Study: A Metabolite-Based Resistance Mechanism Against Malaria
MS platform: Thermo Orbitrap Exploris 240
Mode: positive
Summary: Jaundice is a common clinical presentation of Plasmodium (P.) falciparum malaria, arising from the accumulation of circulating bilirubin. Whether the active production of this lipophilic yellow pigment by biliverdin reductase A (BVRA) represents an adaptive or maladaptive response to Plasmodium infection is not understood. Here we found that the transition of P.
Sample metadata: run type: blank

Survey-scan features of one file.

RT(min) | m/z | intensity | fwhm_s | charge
1.08 | 226.083 | 1.3e4 | 7 | -
1.08 | 112.050 | 9.4e3 | 11 | -
1.09 | 416.373 | 1.9e4 | 15 | -
1.11 | 374.300 | 3.2e4 | 15 | -
1.15 | 72.068 | 1.8e4 | 8 | -
1.17 | 128.118 | 5.9e4 | 9 | -
1.17 | 273.253 | 2.2e4 | 17 | -
1.17 | 182.165 | 1.1e4 | 18 | -
1.19 | 80.948 | 2.1e4 | 16 | -
1.19 | 107.966 | 2.0e4 | 17 | -
1.19 | 206.913 | 1.6e4 | 12 | -
1.19 | 162.907 | 9.8e3 | 13 | -
1.20 | 115.123 | 6.8e4 | 18 | -
1.20 | 217.191 | 1.6e4 | 17 | -
1.20 | 173.117 | 1.2e4 | 23 | -
1.20 | 123.940 | 1.1e4 | 17 | -
1.22 | 74.098 | 2.4e4 | 23 | -
1.22 | 431.383 | 1.3e4 | 13 | -
1.22 | 388.232 | 1.1e4 | 11 | -
1.22 | 96.921 | 1.1e4 | 14 | -
1.22 | 688.519 | 9.6e3 | 12 | -
1.23 | 256.227 | 9.8e3 | 12 | -
1.25 | 530.346 | 2.7e4 | 29 | 1
1.25 | 336.237 | 1.5e4 | 18 | -
1.25 | 75.093 | 1.3e4 | 25 | -
1.25 | 351.329 | 1.1e4 | 24 | -
1.25 | 75.044 | 1.1e4 | 11 | -
1.25 | 222.887 | 1.0e4 | 10 | -
1.26 | 86.079 | 9.8e4 | 4 | -
1.26 | 126.102 | 4.9e4 | 4 | -
1.26 | 102.074 | 1.4e4 | 5 | -
1.26 | 316.248 | 1.2e4 | 30 | -
1.26 | 322.185 | 1.2e4 | 21 | -
1.26 | 245.114 | 1.1e4 | 22 | -
1.28 | 89.079 | 1.2e4 | 24 | -
1.28 | 344.334 | 1.1e4 | 13 | -
1.29 | 368.264 | 2.5e4 | 30 | -
1.29 | 527.434 | 2.3e4 | 80 | -
1.29 | 397.378 | 1.3e4 | 24 | -
1.29 | 373.305 | 1.1e4 | 18 | -
1.29 | 290.196 | 1.1e4 | 20 | -
1.29 | 359.326 | 1.0e4 | 13 | -
1.31 | 360.362 | 6.9e4 | 210 | -
1.31 | 680.479 | 6.2e4 | 258 | -
1.31 | 483.407 | 2.8e4 | 255 | -
1.31 | 352.320 | 1.6e4 | 55 | -
1.31 | 302.232 | 1.3e4 | 9 | -
1.31 | 178.035 | 1.2e4 | 8 | -
1.31 | 686.199 | 1.0e4 | 15 | -
1.31 | 230.175 | 9.6e3 | 7 | -
1.31 | 379.360 | 9.5e3 | 7 | -
1.31 | 524.451 | 9.4e3 | 10 | -
1.32 | 364.341 | 6.3e4 | 66 | -
1.32 | 343.331 | 5.1e4 | 28 | -
1.32 | 439.381 | 3.1e4 | 264 | -
1.32 | 392.263 | 2.3e4 | 28 | -
1.32 | 395.356 | 2.0e4 | 250 | -
1.32 | 390.248 | 1.8e4 | 26 | -
1.32 | 341.315 | 1.5e4 | 19 | -
1.32 | 314.217 | 1.4e4 | 7 | -
1.32 | 422.347 | 1.2e4 | 39 | -
1.32 | 466.373 | 1.1e4 | 15 | -
1.32 | 262.073 | 9.6e3 | 5 | -
1.34 | 112.087 | 8.2e4 | 8 | -
1.34 | 127.086 | 7.1e4 | 7 | -
1.34 | 540.446 | 3.7e4 | 286 | -
1.34 | 364.232 | 2.5e4 | 25 | -
1.34 | 392.373 | 2.4e4 | 28 | -
1.34 | 100.063 | 2.3e4 | 5 | -
1.34 | 502.347 | 2.1e4 | 117 | -
1.34 | 154.097 | 2.0e4 | 11 | -
1.34 | 436.399 | 2.0e4 | 23 | -
1.34 | 333.329 | 2.0e4 | 71 | -
1.34 | 354.284 | 2.0e4 | 25 | -
1.34 | 234.221 | 1.2e4 | 29 | -
1.34 | 376.269 | 1.1e4 | 13 | -
1.34 | 399.250 | 9.8e3 | 6 | -
1.34 | 450.269 | 9.7e3 | 5 | -
1.35 | 74.097 | 8.3e4 | 5 | -
1.35 | 109.076 | 4.1e4 | 8 | -
1.35 | 71.060 | 4.0e4 | 10 | -
1.35 | 281.295 | 3.3e4 | 46 | -
1.35 | 322.258 | 3.1e4 | 31 | -
1.35 | 72.068 | 2.9e4 | 5 | -
1.35 | 448.362 | 2.9e4 | 27 | -
1.35 | 296.243 | 2.5e4 | 24 | -
1.35 | 370.279 | 1.9e4 | 29 | -
1.35 | 287.146 | 1.8e4 | 6 | -
1.35 | 388.269 | 1.8e4 | 22 | -
1.35 | 390.284 | 1.2e4 | 13 | -
1.35 | 382.243 | 1.1e4 | 14 | -
1.35 | 286.237 | 1.1e4 | 23 | -
1.35 | 378.248 | 1.0e4 | 10 | -
1.35 | 406.279 | 9.7e3 | 16 | -
1.35 | 126.066 | 9.4e3 | 5 | -
1.37 | 408.368 | 7.6e4 | 229 | -
1.37 | 310.222 | 6.6e4 | 6 | -
1.37 | 570.456 | 5.4e4 | 256 | -
1.37 | 256.299 | 4.1e4 | 35 | -
1.37 | 265.164 | 2.8e4 | 6 | -
1.37 | 600.467 | 2.8e4 | 284 | -
1.37 | 209.201 | 2.6e4 | 15 | -
1.37 | 366.284 | 2.2e4 | 15 | -
1.37 | 361.365 | 2.0e4 | 129 | -
1.37 | 360.237 | 2.0e4 | 29 | -
1.37 | 524.360 | 1.9e4 | 25 | -
1.37 | 223.154 | 1.8e4 | 15 | -
1.37 | 410.274 | 1.8e4 | 22 | -
1.37 | 128.082 | 1.8e4 | 20 | -
1.37 | 330.263 | 1.7e4 | 30 | -
1.37 | 135.079 | 1.6e4 | 5 | -
1.37 | 350.217 | 1.6e4 | 36 | -
1.37 | 480.352 | 1.5e4 | 23 | -
1.37 | 452.357 | 1.4e4 | 105 | -
1.37 | 365.345 | 1.4e4 | 50 | -
1.37 | 139.086 | 1.3e4 | 6 | -
1.37 | 410.347 | 1.2e4 | 18 | -
1.37 | 327.381 | 1.2e4 | 6 | -
1.37 | 179.063 | 1.1e4 | 15 | -
1.37 | 396.331 | 1.1e4 | 24 | -
1.37 | 372.274 | 1.1e4 | 17 | -
1.37 | 283.274 | 1.0e4 | 6 | -
1.38 | 146.980 | 9.3e4 | 17 | -
1.38 | 476.306 | 8.1e4 | 14 | 1
1.38 | 520.332 | 5.7e4 | 16 | 1
1.38 | 614.482 | 4.0e4 | 177 | -
1.38 | 564.358 | 4.0e4 | 13 | -
1.38 | 372.258 | 3.4e4 | 6 | -
1.38 | 608.384 | 3.4e4 | 13 | -
1.38 | 195.185 | 3.4e4 | 6 | -
1.38 | 325.248 | 2.7e4 | 23 | -
1.38 | 513.418 | 2.3e4 | 34 | -
1.38 | 324.237 | 2.0e4 | 37 | -
1.38 | 362.217 | 1.9e4 | 28 | -
1.38 | 91.052 | 1.9e4 | 75 | -
1.38 | 652.410 | 1.8e4 | 13 | -
1.38 | 480.334 | 1.8e4 | 30 | -
1.38 | 416.285 | 1.6e4 | 9 | -
1.38 | 454.373 | 1.6e4 | 21 | -
1.38 | 440.357 | 1.6e4 | 65 | -
1.38 | 382.279 | 1.5e4 | 286 | -
1.38 | 254.196 | 1.4e4 | 13 | -
1.38 | 348.325 | 1.1e4 | 16 | -
1.38 | 214.180 | 1.1e4 | 20 | -
1.38 | 248.143 | 9.7e3 | 17 | -
1.40 | 140.082 | 1.2e5 | 8 | -
1.40 | 126.102 | 1.2e5 | 6 | -
1.40 | 87.055 | 1.1e5 | 5 | -
1.40 | 122.071 | 9.6e4 | 6 | -
1.40 | 253.263 | 9.4e4 | 28 | 1
1.40 | 163.097 | 8.5e4 | 8 | -
1.40 | 103.086 | 8.2e4 | 7 | -
1.40 | 115.086 | 7.8e4 | 8 | -
1.40 | 228.268 | 7.5e4 | 73 | 1
1.40 | 179.092 | 6.5e4 | 4 | -
1.40 | 153.113 | 5.8e4 | 10 | -
1.40 | 99.091 | 5.1e4 | 9 | -
1.40 | 119.081 | 4.6e4 | 6 | -
1.40 | 86.073 | 4.3e4 | 5 | -
1.40 | 99.074 | 4.2e4 | 7 | -
1.40 | 142.097 | 4.1e4 | 50 | -
1.40 | 176.105 | 3.7e4 | 6 | -
1.40 | 102.091 | 3.5e4 | 7 | -
1.40 | 202.108 | 3.4e4 | 5 | -
1.40 | 178.108 | 3.4e4 | 9 | -
1.40 | 422.383 | 3.2e4 | 24 | -
1.40 | 149.082 | 3.1e4 | 15 | -
1.40 | 136.087 | 2.9e4 | 5 | -
1.40 | 192.124 | 2.9e4 | 13 | -
1.40 | 327.201 | 2.8e4 | 12 | -
1.40 | 181.108 | 2.7e4 | 20 | -
1.40 | 151.098 | 2.4e4 | 5 | -
1.40 | 190.108 | 2.4e4 | 9 | -
1.40 | 211.119 | 2.3e4 | 17 | -
1.40 | 312.237 | 2.3e4 | 17 | -
1.40 | 348.237 | 2.3e4 | 29 | -
1.40 | 158.092 | 2.2e4 | 5 | -
1.40 | 197.103 | 2.0e4 | 16 | -
1.40 | 372.238 | 1.9e4 | 7 | -
1.40 | 445.288 | 1.6e4 | 6 | -
1.40 | 98.060 | 1.4e4 | 26 | -
1.40 | 378.321 | 1.3e4 | 24 | -
1.40 | 237.232 | 1.3e4 | 16 | -
1.40 | 141.066 | 1.2e4 | 19 | -
1.40 | 223.216 | 1.2e4 | 12 | -
1.40 | 139.098 | 1.2e4 | 5 | -
1.40 | 215.256 | 1.1e4 | 12 | -
1.40 | 299.269 | 1.0e4 | 10 | -
1.42 | 332.138 | 7.9e4 | 17 | -
1.42 | 95.060 | 5.4e4 | 8 | -
1.42 | 296.206 | 5.3e4 | 5 | -
1.42 | 181.170 | 4.5e4 | 4 | -
1.42 | 269.258 | 3.8e4 | 4 | -
1.42 | 360.327 | 3.7e4 | 5 | -
1.42 | 378.357 | 3.2e4 | 25 | -
1.42 | 354.248 | 3.0e4 | 5 | -
1.42 | 296.170 | 2.9e4 | 10 | -
1.42 | 167.092 | 2.8e4 | 17 | -
1.42 | 230.247 | 2.5e4 | 9 | -
1.42 | 297.289 | 2.5e4 | 7 | -
